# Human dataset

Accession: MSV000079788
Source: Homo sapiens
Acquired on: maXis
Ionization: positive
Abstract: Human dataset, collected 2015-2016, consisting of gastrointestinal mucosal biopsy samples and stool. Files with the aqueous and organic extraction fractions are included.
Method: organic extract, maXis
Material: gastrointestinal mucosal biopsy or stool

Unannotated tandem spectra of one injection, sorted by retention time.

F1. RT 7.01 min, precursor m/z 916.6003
# m/z | intensity
468.3320 | 5
467.3319 | 21
466.3282 | 100
449.3212 | 5
448.3171 | 11
423.2866 | 4
392.2891 | 4
312.3248 | 18
294.3146 | 24
155.0091 | 6

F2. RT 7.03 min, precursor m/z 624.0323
# m/z | intensity
624.0320 | 3
622.0292 | 100
558.0146 | 4
540.0042 | 13
477.9886 | 6
475.9938 | 3
455.9858 | 3
415.9734 | 2
413.9762 | 2
393.9706 | 3

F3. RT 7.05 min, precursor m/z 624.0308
# m/z | intensity
624.0303 | 2
622.0286 | 100
558.0148 | 4
540.0048 | 12
477.9875 | 4
475.9928 | 3
455.9861 | 3
413.9745 | 2
393.9682 | 3
331.9531 | 2

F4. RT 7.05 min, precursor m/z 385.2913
# m/z | intensity
385.2911 | 100
339.2229 | 28
313.3466 | 11
275.1804 | 12
210.0868 | 12
187.0253 | 12
175.1425 | 11
150.9429 | 14
141.1246 | 11
121.0657 | 12

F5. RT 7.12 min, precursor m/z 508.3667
# m/z | intensity
508.3658 | 100
367.3172 | 47
365.1660 | 23
240.0978 | 20
184.0713 | 37
181.0242 | 46
166.0566 | 20
124.9961 | 33
112.9952 | 24
104.1053 | 56

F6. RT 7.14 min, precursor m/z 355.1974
# m/z | intensity
300.1427 | 14
299.1359 | 30
274.8245 | 18
273.7940 | 14
247.8290 | 14
243.0750 | 20
231.0743 | 21
201.0282 | 34
175.0131 | 100
157.0534 | 13

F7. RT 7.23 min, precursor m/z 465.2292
# m/z | intensity
465.2274 | 100
463.2874 | 11
410.1685 | 6
409.1653 | 16
339.2812 | 5
312.3173 | 5
309.1141 | 8
294.3104 | 13
169.0225 | 4
155.0144 | 5

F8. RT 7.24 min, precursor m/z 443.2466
# m/z | intensity
441.2297 | 18
387.1852 | 35
332.1323 | 19
331.1250 | 100
275.0624 | 39
231.0767 | 24
227.0443 | 11
193.0273 | 17
175.0116 | 59
119.0872 | 13

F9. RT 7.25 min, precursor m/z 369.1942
# m/z | intensity
159.1110 | 13
135.0740 | 16
133.0603 | 18
131.0803 | 7
120.0857 | 21
119.0815 | 100
117.0670 | 11
107.0832 | 18
105.0653 | 11
91.0483 | 6

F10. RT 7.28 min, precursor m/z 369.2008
# m/z | intensity
159.1149 | 10
135.0792 | 11
133.0634 | 8
120.0877 | 13
119.0839 | 100
117.0669 | 5
107.0837 | 11
105.0675 | 3
103.0509 | 3
91.0513 | 3

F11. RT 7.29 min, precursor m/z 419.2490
# m/z | intensity
265.2470 | 18
247.2462 | 13
169.0236 | 29
155.0081 | 100
135.1148 | 10
133.0984 | 11
119.0832 | 15
112.9963 | 16
109.0996 | 15
98.9822 | 27

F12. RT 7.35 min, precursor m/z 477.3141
# m/z | intensity
477.3166 | 100
372.8175 | 8
351.1825 | 9
339.2843 | 11
265.2576 | 9
246.0888 | 8
239.8673 | 9
172.0756 | 8
169.0288 | 15
109.0985 | 9

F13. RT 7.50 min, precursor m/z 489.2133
# m/z | intensity
489.2126 | 100
487.3626 | 15
430.8391 | 5
347.9394 | 4
184.9272 | 4
183.1341 | 5
172.1017 | 4
140.0617 | 4
136.0702 | 4
115.9570 | 4

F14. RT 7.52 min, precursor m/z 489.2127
# m/z | intensity
489.2127 | 100
487.3589 | 20
366.8014 | 4
358.1667 | 4
312.1235 | 5
304.2651 | 5
270.1292 | 5
245.0735 | 4
217.9644 | 5
161.1294 | 5

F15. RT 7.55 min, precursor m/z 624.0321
# m/z | intensity
624.0323 | 3
622.0286 | 100
558.0146 | 5
540.0054 | 14
477.9887 | 5
475.9909 | 3
455.9859 | 3
415.9695 | 2
413.9752 | 3
393.9693 | 4

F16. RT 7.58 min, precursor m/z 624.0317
# m/z | intensity
624.0306 | 2
622.0286 | 100
558.0150 | 4
540.0046 | 13
477.9875 | 6
475.9929 | 3
455.9855 | 3
413.9752 | 3
393.9697 | 4
331.9532 | 2

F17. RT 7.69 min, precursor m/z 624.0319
# m/z | intensity
624.0322 | 2
622.0282 | 100
558.0142 | 4
540.0045 | 13
477.9890 | 5
475.9923 | 3
455.9857 | 2
415.9709 | 3
413.9749 | 2
393.9687 | 4

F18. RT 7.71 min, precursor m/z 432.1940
# m/z | intensity
360.1674 | 44
359.1666 | 100
357.1491 | 20
191.0112 | 18
175.0174 | 24
169.0258 | 65
164.9997 | 22
151.9901 | 22
146.9880 | 25
112.9993 | 68

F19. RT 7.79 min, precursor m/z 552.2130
# m/z | intensity
285.9520 | 100
257.9550 | 21
255.9413 | 23
247.9373 | 32
239.9480 | 36
229.9268 | 55
211.9160 | 42
209.9358 | 20
185.9398 | 21
184.0722 | 19

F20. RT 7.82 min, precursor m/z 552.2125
# m/z | intensity
285.9537 | 100
255.9424 | 24
247.9375 | 44
242.9554 | 25
239.9470 | 33
229.9292 | 49
227.9484 | 34
211.9152 | 30
209.9375 | 32
202.9409 | 20

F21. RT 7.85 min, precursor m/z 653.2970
# m/z | intensity
653.2966 | 30
635.2938 | 46
580.2266 | 35
579.2239 | 100
525.1766 | 31
523.1689 | 30
394.0830 | 27
393.0829 | 34
337.0204 | 69
184.0717 | 73

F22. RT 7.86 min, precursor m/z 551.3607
# m/z | intensity
319.1565 | 48
301.1481 | 53
283.1332 | 100
282.1262 | 90
229.9270 | 32
188.0131 | 90
184.0192 | 50
170.0028 | 77
141.9704 | 43
127.9932 | 31

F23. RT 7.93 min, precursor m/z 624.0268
# m/z | intensity
624.0277 | 2
622.0251 | 100
558.0116 | 4
540.0015 | 13
477.9847 | 5
475.9892 | 3
455.9840 | 3
413.9720 | 3
393.9671 | 3
331.9509 | 2

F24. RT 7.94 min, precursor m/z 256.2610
# m/z | intensity
256.2592 | 100
225.8828 | 13
191.9953 | 17
166.9866 | 15
159.9687 | 17
158.9797 | 34
141.9804 | 14
117.9604 | 16
115.9618 | 15
102.0913 | 20

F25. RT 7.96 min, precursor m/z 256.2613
# m/z | intensity
256.2603 | 100
210.8816 | 22
189.9969 | 29
187.9841 | 16
166.9823 | 23
158.9798 | 31
157.9713 | 17
146.9664 | 17
145.9594 | 17
102.0905 | 26

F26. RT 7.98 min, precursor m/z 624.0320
# m/z | intensity
624.0311 | 3
622.0285 | 100
558.0146 | 5
540.0052 | 14
477.9884 | 5
475.9917 | 4
455.9860 | 3
413.9765 | 3
393.9695 | 4
331.9533 | 2

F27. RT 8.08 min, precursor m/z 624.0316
# m/z | intensity
624.0318 | 3
622.0289 | 100
558.0153 | 5
541.0075 | 2
540.0054 | 14
477.9893 | 6
475.9923 | 3
455.9869 | 4
413.9743 | 3
393.9706 | 4

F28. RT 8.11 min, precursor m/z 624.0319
# m/z | intensity
624.0315 | 3
622.0287 | 100
558.0157 | 5
540.0051 | 14
477.9883 | 6
475.9912 | 4
455.9851 | 3
415.9711 | 3
393.9703 | 4
331.9527 | 3

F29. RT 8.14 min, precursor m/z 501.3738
# m/z | intensity
501.3765 | 100
458.5130 | 8
326.7775 | 7
315.8076 | 7
311.1795 | 7
245.8988 | 8
186.1158 | 7
168.0269 | 8
152.0807 | 7
134.9812 | 8

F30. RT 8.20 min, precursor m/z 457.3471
# m/z | intensity
457.3468 | 100
366.8203 | 5
191.9906 | 5
185.0786 | 5
182.0569 | 5
152.9989 | 5
139.1527 | 5
137.9618 | 5
116.9631 | 4
112.9987 | 7

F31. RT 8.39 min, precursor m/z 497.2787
# m/z | intensity
497.2784 | 72
420.8591 | 18
380.0565 | 16
336.1701 | 18
253.0589 | 24
238.0667 | 18
233.0512 | 16
185.0786 | 17
184.0716 | 100
104.1053 | 43

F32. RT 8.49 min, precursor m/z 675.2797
# m/z | intensity
675.2816 | 100
409.1701 | 11
367.1943 | 6
365.2609 | 3
337.3063 | 4
260.1060 | 3
257.9977 | 3
191.0509 | 3
184.0728 | 12
160.9829 | 3

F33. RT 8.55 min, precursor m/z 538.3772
# m/z | intensity
498.2740 | 17
497.2716 | 33
485.2498 | 10
441.2083 | 8
398.3647 | 33
397.3604 | 100
366.3678 | 25
325.1709 | 13
173.0183 | 12
155.0077 | 16

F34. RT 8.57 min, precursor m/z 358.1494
# m/z | intensity
223.0180 | 62
191.0034 | 77
188.9993 | 72
170.9888 | 71
169.0088 | 71
166.9964 | 100
157.0113 | 65
150.9737 | 91
140.9802 | 91
130.9953 | 67

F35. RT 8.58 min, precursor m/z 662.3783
# m/z | intensity
361.1571 | 33
360.1578 | 18
359.1551 | 100
358.1521 | 98
356.1358 | 16
340.1396 | 15
239.0294 | 18
221.0193 | 16
211.0206 | 19
151.9873 | 17

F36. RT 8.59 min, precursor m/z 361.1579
# m/z | intensity
223.0191 | 62
185.0051 | 62
181.0108 | 83
166.9958 | 81
164.9930 | 93
157.0105 | 65
154.9950 | 92
153.9870 | 56
151.0017 | 79
140.9813 | 100

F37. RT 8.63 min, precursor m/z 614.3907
# m/z | intensity
337.1629 | 17
335.1612 | 43
334.1556 | 100
332.1397 | 17
295.0943 | 18
291.0987 | 13
278.0929 | 14
277.0857 | 23
275.0699 | 13
238.0617 | 13

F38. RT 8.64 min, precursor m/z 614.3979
# m/z | intensity
335.1635 | 37
334.1595 | 100
333.1508 | 14
332.1422 | 26
309.1136 | 18
295.0974 | 21
278.0951 | 24
277.0878 | 34
275.0725 | 17
238.0628 | 13

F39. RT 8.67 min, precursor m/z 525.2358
# m/z | intensity
525.2363 | 100
402.7090 | 4
391.1638 | 13
341.3065 | 6
249.0993 | 4
243.0456 | 5
184.0709 | 15
180.0110 | 4
172.0026 | 4
155.8318 | 4

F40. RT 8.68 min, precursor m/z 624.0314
# m/z | intensity
624.0333 | 3
622.0284 | 100
558.0140 | 4
541.0070 | 2
540.0043 | 13
477.9883 | 6
475.9928 | 4
455.9858 | 3
413.9760 | 2
393.9710 | 3

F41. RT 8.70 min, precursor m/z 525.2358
# m/z | intensity
525.2365 | 100
449.2008 | 3
391.2296 | 4
347.1057 | 3
341.3093 | 5
321.2210 | 3
276.1111 | 3
270.1586 | 4
202.9034 | 3
184.0737 | 12

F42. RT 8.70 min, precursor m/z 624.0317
# m/z | intensity
624.0319 | 3
622.0286 | 100
558.0151 | 4
540.0047 | 13
477.9881 | 5
475.9917 | 3
455.9861 | 2
415.9714 | 3
393.9686 | 3
331.9525 | 3

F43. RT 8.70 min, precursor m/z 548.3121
# m/z | intensity
504.2605 | 27
503.2514 | 22
447.1937 | 46
314.1253 | 20
313.1212 | 100
257.0559 | 22
193.1171 | 22
184.0737 | 21
171.1152 | 19
119.0836 | 20

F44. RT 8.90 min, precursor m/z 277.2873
# m/z | intensity
249.1575 | 12
213.9244 | 14
204.9444 | 12
191.0950 | 12
185.9288 | 15
150.0276 | 13
149.0229 | 100
133.9143 | 13
101.9287 | 14
86.9226 | 11

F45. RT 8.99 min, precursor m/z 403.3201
# m/z | intensity
403.3210 | 100
401.2990 | 7
393.9724 | 7
319.2172 | 7
179.9776 | 7
171.1410 | 7
170.9965 | 8
155.0080 | 7
117.9596 | 12
115.9627 | 8

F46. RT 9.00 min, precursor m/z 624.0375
# m/z | intensity
624.0369 | 2
622.0339 | 100
558.0203 | 4
540.0093 | 12
477.9917 | 6
475.9954 | 3
455.9899 | 3
415.9745 | 2
393.9718 | 3
351.9626 | 2

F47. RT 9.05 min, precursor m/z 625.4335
# m/z | intensity
623.0298 | 49
622.0282 | 100
558.0152 | 5
541.0085 | 6
540.0047 | 14
477.9880 | 6
475.9895 | 4
455.9869 | 4
393.9690 | 6
331.9534 | 4

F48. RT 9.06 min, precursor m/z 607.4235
# m/z | intensity
351.2281 | 81
347.1869 | 48
329.1745 | 54
311.1635 | 40
310.1585 | 100
188.0121 | 34
184.0151 | 46
141.9693 | 45
129.9689 | 48
127.9902 | 39

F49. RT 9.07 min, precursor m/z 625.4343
# m/z | intensity
623.0302 | 55
622.0274 | 100
558.0148 | 5
541.0081 | 6
540.0063 | 14
477.9887 | 9
475.9930 | 5
415.9737 | 5
413.9749 | 4
393.9694 | 6

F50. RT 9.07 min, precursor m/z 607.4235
# m/z | intensity
347.1904 | 37
330.1797 | 30
311.1604 | 39
310.1593 | 100
202.0281 | 41
198.0333 | 41
184.0159 | 40
159.9799 | 30
142.0056 | 43
113.9755 | 35

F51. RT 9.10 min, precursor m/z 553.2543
# m/z | intensity
553.2536 | 100
478.3318 | 6
420.1832 | 5
419.1811 | 7
411.3840 | 5
395.2209 | 3
285.1095 | 4
131.0805 | 3
120.0922 | 6
119.0873 | 7

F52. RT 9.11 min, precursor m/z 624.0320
# m/z | intensity
624.0326 | 2
622.0286 | 100
558.0137 | 4
540.0045 | 13
477.9879 | 5
475.9924 | 3
455.9861 | 3
413.9746 | 3
393.9686 | 3
331.9533 | 3

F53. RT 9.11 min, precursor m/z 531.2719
# m/z | intensity
529.4055 | 21
263.1295 | 20
208.0376 | 13
157.0951 | 12
156.9755 | 11
134.0741 | 12
133.0638 | 38
119.0848 | 100
103.0515 | 13
93.0116 | 12

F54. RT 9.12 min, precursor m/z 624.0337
# m/z | intensity
624.0338 | 3
622.0287 | 100
558.0164 | 4
540.0056 | 12
477.9881 | 4
475.9923 | 3
455.9871 | 3
413.9749 | 2
393.9688 | 3
331.9532 | 2

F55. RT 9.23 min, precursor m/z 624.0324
# m/z | intensity
624.0306 | 3
622.0289 | 100
558.0150 | 4
540.0055 | 14
477.9880 | 5
475.9923 | 4
455.9855 | 3
413.9756 | 2
393.9694 | 3
331.9543 | 2

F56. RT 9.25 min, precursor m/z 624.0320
# m/z | intensity
624.0326 | 3
622.0289 | 100
558.0164 | 5
541.0090 | 2
540.0042 | 15
477.9879 | 6
475.9924 | 3
455.9855 | 4
413.9749 | 3
393.9692 | 4

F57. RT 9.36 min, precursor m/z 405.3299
# m/z | intensity
405.3286 | 100
403.3104 | 26
357.2223 | 15
353.1882 | 13
339.2197 | 47
321.2114 | 18
257.0677 | 11
241.0122 | 11
237.0508 | 12
145.0563 | 10

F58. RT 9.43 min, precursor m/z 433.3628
# m/z | intensity
433.3625 | 100
376.3278 | 34
375.3236 | 89
349.1826 | 14
277.0785 | 18
243.0364 | 16
192.0178 | 25
189.0069 | 20
151.9937 | 18
112.9987 | 21

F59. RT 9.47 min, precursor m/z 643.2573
# m/z | intensity
643.2575 | 100
623.2843 | 4
485.0164 | 4
441.2682 | 4
413.8737 | 4
375.1461 | 4
257.0564 | 4
233.0789 | 4
224.0372 | 4
210.1886 | 4

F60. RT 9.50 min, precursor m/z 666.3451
# m/z | intensity
623.2967 | 14
623.0153 | 10
622.2931 | 32
622.1226 | 8
622.0067 | 70
621.3750 | 7
621.2891 | 100
539.9932 | 9
283.1024 | 8
139.1110 | 7

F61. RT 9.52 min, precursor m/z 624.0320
# m/z | intensity
624.0319 | 2
622.0286 | 100
621.3086 | 4
558.0154 | 4
540.0046 | 15
477.9874 | 6
475.9904 | 4
455.9845 | 3
413.9754 | 3
393.9697 | 3

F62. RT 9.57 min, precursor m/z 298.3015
# m/z | intensity
298.3014 | 100
258.2468 | 6
215.8819 | 10
194.8617 | 7
130.1162 | 6
117.9580 | 9
116.1009 | 9
115.9597 | 8
102.0896 | 12
91.0508 | 7

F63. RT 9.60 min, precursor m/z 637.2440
# m/z | intensity
637.2416 | 35
583.1885 | 6
582.1890 | 34
581.1863 | 100
526.1320 | 10
525.1293 | 35
469.0730 | 9
393.0478 | 39
336.9913 | 32
147.1023 | 8

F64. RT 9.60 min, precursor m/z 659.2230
# m/z | intensity
659.2233 | 100
639.2494 | 2
637.2455 | 3
584.1974 | 2
583.1937 | 3
582.1919 | 2
581.1929 | 3
310.1296 | 1
239.0543 | 2
202.0132 | 2

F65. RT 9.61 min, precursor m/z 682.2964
# m/z | intensity
639.2512 | 21
638.2453 | 54
637.2420 | 43
583.1920 | 37
582.1918 | 100
581.1878 | 61
526.1381 | 23
394.0492 | 19
393.0467 | 23
336.9915 | 19

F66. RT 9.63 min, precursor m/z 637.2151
# m/z | intensity
637.2133 | 26
582.1611 | 29
581.1594 | 100
526.1066 | 10
525.1040 | 40
469.0484 | 8
394.0325 | 6
393.0299 | 41
336.9755 | 42
147.0951 | 9

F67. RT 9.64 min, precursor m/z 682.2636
# m/z | intensity
639.2166 | 35
638.2145 | 76
637.2098 | 23
583.1638 | 51
582.1609 | 100
581.1560 | 61
526.1054 | 36
525.1016 | 19
393.0271 | 27
336.9737 | 17

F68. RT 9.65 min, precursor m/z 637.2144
# m/z | intensity
637.2116 | 32
582.1596 | 32
581.1577 | 100
526.1049 | 10
525.1022 | 43
469.0473 | 10
394.0312 | 7
393.0284 | 46
336.9747 | 40
147.0948 | 8

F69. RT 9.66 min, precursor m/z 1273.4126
# m/z | intensity
639.2150 | 7
638.2125 | 29
637.2103 | 100
583.1609 | 2
582.1589 | 10
581.1557 | 33
526.1027 | 1
525.1008 | 4
393.0265 | 1

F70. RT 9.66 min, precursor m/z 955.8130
# m/z | intensity
639.2145 | 8
638.2125 | 35
637.2095 | 100
583.1600 | 4
582.1587 | 21
581.1553 | 70
526.1027 | 4
525.1010 | 10
393.0268 | 7
336.9732 | 3

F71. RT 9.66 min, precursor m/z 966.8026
# m/z | intensity
661.1917 | 9
660.1900 | 38
659.1877 | 93
639.2153 | 10
638.2112 | 44
637.2086 | 100
583.1605 | 6
582.1585 | 23
581.1545 | 67
525.0999 | 14

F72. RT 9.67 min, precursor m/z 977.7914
# m/z | intensity
677.1912 | 2
662.1984 | 3
661.1923 | 10
660.1906 | 45
659.1884 | 100
639.2128 | 3
638.2117 | 6
637.2078 | 20
582.1586 | 3
581.1556 | 8

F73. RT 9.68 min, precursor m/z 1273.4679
# m/z | intensity
659.2152 | 2
639.2444 | 8
638.2398 | 35
637.2374 | 100
583.1879 | 2
582.1836 | 17
581.1805 | 41
526.1268 | 3
525.1258 | 4
393.0428 | 2

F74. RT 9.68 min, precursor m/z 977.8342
# m/z | intensity
662.2217 | 2
661.2211 | 10
660.2194 | 43
659.2173 | 100
639.2456 | 2
638.2388 | 5
637.2377 | 12
582.1883 | 2
581.1799 | 5
525.1204 | 2

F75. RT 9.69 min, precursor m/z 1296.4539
# m/z | intensity
677.2303 | 3
662.2258 | 3
661.2233 | 9
660.2164 | 28
659.7190 | 3
659.3065 | 4
659.2162 | 100
638.2478 | 5
637.2332 | 10
581.1739 | 3

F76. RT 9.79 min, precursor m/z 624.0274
# m/z | intensity
624.0264 | 3
622.0230 | 100
558.0112 | 4
539.9999 | 12
477.9844 | 4
475.9877 | 3
455.9821 | 2
415.9691 | 2
413.9727 | 2
393.9656 | 3

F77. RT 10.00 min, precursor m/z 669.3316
# m/z | intensity
669.3226 | 58
623.0444 | 22
622.0270 | 100
613.2682 | 44
557.2042 | 22
540.0084 | 23
370.1853 | 21
369.1820 | 41
313.1167 | 17
181.0237 | 17

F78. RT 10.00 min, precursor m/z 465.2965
# m/z | intensity
465.2965 | 100
324.1958 | 13
311.0992 | 14
298.0975 | 17
258.9504 | 14
191.1748 | 14
152.9966 | 14
143.9583 | 14
103.9414 | 15
97.9683 | 14

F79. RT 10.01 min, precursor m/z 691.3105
# m/z | intensity
691.3129 | 100
546.9776 | 10
401.1433 | 10
389.1829 | 12
373.2368 | 10
371.1966 | 10
336.1688 | 11
239.0617 | 10
196.0203 | 12
138.0591 | 11

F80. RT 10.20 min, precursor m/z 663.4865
# m/z | intensity
663.4794 | 15
622.0288 | 100
419.0833 | 13
338.1870 | 38
334.1598 | 13
331.2147 | 15
184.0190 | 18
171.0038 | 13
97.0634 | 13
88.9469 | 14

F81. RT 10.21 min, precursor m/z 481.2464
# m/z | intensity
481.2484 | 100
375.2168 | 12
367.3347 | 12
356.2178 | 12
333.0780 | 12
309.3170 | 13
279.2315 | 12
275.0963 | 13
199.0179 | 11
196.0314 | 11

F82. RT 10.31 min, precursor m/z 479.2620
# m/z | intensity
479.2603 | 100
477.4162 | 10
431.2700 | 10
423.2067 | 13
358.2011 | 13
357.1999 | 30
309.9943 | 10
293.1100 | 9
279.0045 | 10
181.9925 | 11

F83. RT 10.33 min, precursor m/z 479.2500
# m/z | intensity
479.2492 | 100
441.3460 | 8
429.1257 | 7
422.2482 | 7
357.1943 | 9
339.2738 | 7
339.1859 | 13
230.0517 | 8
154.9914 | 7
135.1094 | 7

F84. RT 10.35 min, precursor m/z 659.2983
# m/z | intensity
659.2975 | 100
511.5733 | 3
427.2954 | 3
394.0739 | 3
355.1938 | 3
297.1745 | 3
292.1079 | 3
250.0122 | 3
240.0714 | 3
133.0679 | 3

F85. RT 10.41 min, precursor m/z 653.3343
# m/z | intensity
653.3333 | 100
649.6426 | 13
637.3400 | 20
597.2740 | 14
385.2047 | 15
368.2079 | 20
315.1897 | 13
311.1506 | 17
184.8867 | 13
184.0723 | 18

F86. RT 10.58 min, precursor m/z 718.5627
# m/z | intensity
660.3040 | 12
618.0662 | 11
584.1360 | 13
513.1161 | 12
347.1691 | 12
299.1867 | 11
184.0696 | 100
166.0625 | 13
162.9116 | 14
125.0890 | 11

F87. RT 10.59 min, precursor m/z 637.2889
# m/z | intensity
637.2875 | 100
583.2300 | 5
582.2258 | 10
581.2285 | 12
450.1404 | 6
449.1383 | 28
369.1818 | 6
287.1320 | 5
239.0394 | 5
233.1036 | 5

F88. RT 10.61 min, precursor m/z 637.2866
# m/z | intensity
637.2863 | 100
582.2296 | 6
581.2271 | 19
450.1378 | 10
449.1378 | 33
393.0747 | 4
313.1205 | 5
239.0407 | 4
181.0201 | 4
147.1119 | 9

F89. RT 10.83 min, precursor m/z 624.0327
# m/z | intensity
624.0334 | 2
622.0286 | 100
558.0152 | 5
540.0049 | 14
477.9892 | 6
475.9910 | 5
455.9873 | 3
415.9717 | 3
393.9708 | 5
331.9529 | 3

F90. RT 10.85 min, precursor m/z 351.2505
# m/z | intensity
313.7519 | 8
265.2702 | 15
264.2665 | 51
230.1409 | 12
184.0739 | 100
163.0351 | 9
161.1422 | 9
124.9983 | 14
124.1096 | 9
103.0154 | 8

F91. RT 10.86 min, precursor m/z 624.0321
# m/z | intensity
624.0316 | 3
622.0283 | 100
558.0144 | 5
540.0055 | 13
477.9878 | 6
475.9914 | 3
455.9863 | 3
415.9713 | 2
413.9749 | 3
393.9701 | 3

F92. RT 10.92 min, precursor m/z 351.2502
# m/z | intensity
264.2683 | 29
231.1538 | 9
215.8917 | 9
186.0699 | 9
184.0725 | 100
175.1111 | 9
170.9252 | 11
165.0718 | 9
148.0848 | 11
104.0995 | 9

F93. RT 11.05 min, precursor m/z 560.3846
# m/z | intensity
516.3318 | 7
515.3305 | 29
460.2644 | 21
459.2634 | 53
459.2117 | 7
404.2054 | 18
403.2016 | 100
348.1412 | 7
347.1407 | 28
291.0750 | 11

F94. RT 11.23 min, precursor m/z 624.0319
# m/z | intensity
624.0315 | 3
622.0289 | 100
558.0151 | 5
540.0049 | 14
477.9886 | 7
475.9942 | 4
455.9872 | 4
415.9711 | 3
393.9697 | 4
331.9530 | 3

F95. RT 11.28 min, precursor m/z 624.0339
# m/z | intensity
624.0311 | 3
622.0284 | 100
558.0148 | 5
540.0051 | 17
477.9883 | 6
475.9925 | 4
455.9862 | 4
413.9747 | 3
393.9702 | 4
331.9526 | 3

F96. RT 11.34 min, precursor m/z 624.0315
# m/z | intensity
624.0317 | 2
622.0287 | 100
558.0162 | 4
540.0043 | 12
477.9881 | 6
475.9915 | 3
455.9858 | 3
413.9754 | 2
393.9698 | 2
331.9534 | 2

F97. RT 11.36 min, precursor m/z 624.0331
# m/z | intensity
624.0313 | 3
622.0286 | 100
558.0152 | 7
540.0046 | 14
477.9874 | 6
475.9921 | 4
455.9868 | 3
413.9744 | 3
393.9705 | 3
331.9532 | 3

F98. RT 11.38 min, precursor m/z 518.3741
# m/z | intensity
474.3175 | 12
473.3186 | 19
438.1356 | 12
417.2580 | 59
363.2062 | 14
362.1937 | 32
361.1913 | 100
305.1324 | 35
249.0654 | 33
184.0741 | 18

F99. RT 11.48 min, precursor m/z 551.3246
# m/z | intensity
551.3221 | 100
549.3140 | 11
534.3508 | 10
320.8759 | 11
319.8086 | 10
305.1433 | 9
269.0949 | 12
248.9538 | 10
198.9001 | 10
133.0773 | 9

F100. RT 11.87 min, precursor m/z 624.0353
# m/z | intensity
624.0362 | 3
622.0325 | 100
558.0183 | 5
540.0078 | 16
477.9925 | 5
475.9935 | 5
455.9881 | 3
413.9789 | 3
393.9720 | 3
331.9539 | 3

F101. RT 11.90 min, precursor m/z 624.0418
# m/z | intensity
624.0426 | 3
622.0385 | 100
558.0232 | 5
540.0130 | 13
477.9952 | 6
476.0010 | 3
455.9940 | 3
415.9775 | 3
413.9808 | 2
393.9758 | 3

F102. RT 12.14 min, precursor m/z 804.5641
# m/z | intensity
804.5625 | 73
746.4929 | 35
745.4913 | 59
622.4986 | 36
621.4940 | 100
600.5143 | 12
599.5128 | 17
313.2814 | 15
184.0771 | 66
146.9829 | 59

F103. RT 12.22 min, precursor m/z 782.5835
# m/z | intensity
782.5800 | 7
780.5672 | 11
722.4935 | 4
721.4903 | 8
598.4977 | 5
597.4957 | 12
575.5147 | 5
185.0793 | 7
184.0770 | 100
146.9845 | 18

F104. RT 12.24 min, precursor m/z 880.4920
# m/z | intensity
880.4913 | 25
735.4707 | 9
721.4899 | 8
502.3468 | 8
478.3377 | 9
307.9853 | 10
306.9846 | 29
305.9863 | 100
303.9979 | 14
146.9870 | 11

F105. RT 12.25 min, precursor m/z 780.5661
# m/z | intensity
780.5641 | 28
722.4958 | 10
721.4906 | 18
598.4975 | 11
597.4964 | 28
576.5173 | 7
575.5121 | 13
185.0792 | 5
184.0769 | 100
146.9844 | 32

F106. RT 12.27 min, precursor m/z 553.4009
# m/z | intensity
553.4009 | 38
550.6445 | 3
315.1850 | 8
314.1908 | 25
313.1874 | 100
312.1816 | 9
280.0887 | 2
263.2050 | 8
185.0180 | 2
184.0780 | 3

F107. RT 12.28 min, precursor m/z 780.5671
# m/z | intensity
780.5671 | 31
722.4943 | 14
721.4922 | 25
598.5004 | 16
597.4949 | 45
576.5157 | 5
575.5117 | 12
184.0768 | 100
146.9846 | 41
125.0008 | 4

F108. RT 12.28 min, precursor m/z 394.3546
# m/z | intensity
394.3553 | 100
324.2713 | 2
323.2654 | 4
322.2592 | 2
313.1821 | 1
281.2172 | 1
174.9968 | 1
170.9974 | 1
135.1038 | 2
134.0994 | 16

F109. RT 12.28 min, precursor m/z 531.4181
# m/z | intensity
529.3782 | 8
457.4133 | 10
346.2187 | 9
345.2194 | 14
213.1714 | 6
177.0263 | 9
123.0134 | 7
120.0210 | 6
105.0032 | 100
95.0880 | 6

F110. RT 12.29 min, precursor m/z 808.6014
# m/z | intensity
808.6013 | 10
721.4864 | 2
648.5182 | 2
502.3369 | 2
478.3644 | 2
208.0086 | 2
185.0802 | 10
184.0773 | 100
146.9837 | 4
125.0026 | 3

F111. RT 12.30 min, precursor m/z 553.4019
# m/z | intensity
553.4013 | 38
478.3362 | 2
385.1983 | 2
316.1887 | 2
315.1864 | 7
314.1909 | 17
313.1877 | 100
312.1780 | 1
263.2057 | 3
225.7890 | 1

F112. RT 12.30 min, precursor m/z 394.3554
# m/z | intensity
394.3555 | 100
324.2692 | 1
323.2684 | 4
322.2590 | 1
135.1005 | 2
134.0988 | 21
94.0654 | 1

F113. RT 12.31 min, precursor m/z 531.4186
# m/z | intensity
417.3805 | 7
345.2189 | 19
241.2225 | 10
172.9962 | 8
167.1816 | 7
157.0740 | 7
123.0165 | 11
115.0689 | 7
106.9970 | 8
105.0016 | 100

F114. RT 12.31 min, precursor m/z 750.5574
# m/z | intensity
609.5334 | 10
391.2889 | 9
390.2872 | 21
362.2852 | 32
361.2802 | 100
305.2887 | 9
269.2331 | 10
203.1853 | 11
184.0779 | 20
135.1195 | 7

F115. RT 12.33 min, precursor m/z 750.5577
# m/z | intensity
609.5308 | 19
391.2890 | 9
390.2838 | 30
362.2825 | 24
361.2805 | 100
269.2292 | 9
203.1841 | 18
184.0771 | 17
133.1034 | 10
119.0880 | 9

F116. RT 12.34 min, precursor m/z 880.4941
# m/z | intensity
880.4927 | 40
878.7849 | 8
863.5309 | 8
466.1699 | 9
365.9765 | 8
306.9894 | 32
305.9865 | 100
289.9850 | 14
207.9995 | 8
184.0756 | 18

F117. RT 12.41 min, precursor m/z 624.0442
# m/z | intensity
624.0463 | 3
622.0423 | 100
558.0276 | 6
541.0179 | 2
540.0163 | 15
477.9977 | 6
476.0034 | 3
455.9953 | 4
413.9843 | 3
393.9768 | 5

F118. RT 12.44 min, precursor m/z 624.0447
# m/z | intensity
624.0453 | 3
622.0417 | 100
558.0266 | 5
540.0158 | 19
477.9978 | 6
476.0005 | 3
455.9948 | 3
415.9782 | 3
393.9785 | 3
331.9594 | 2
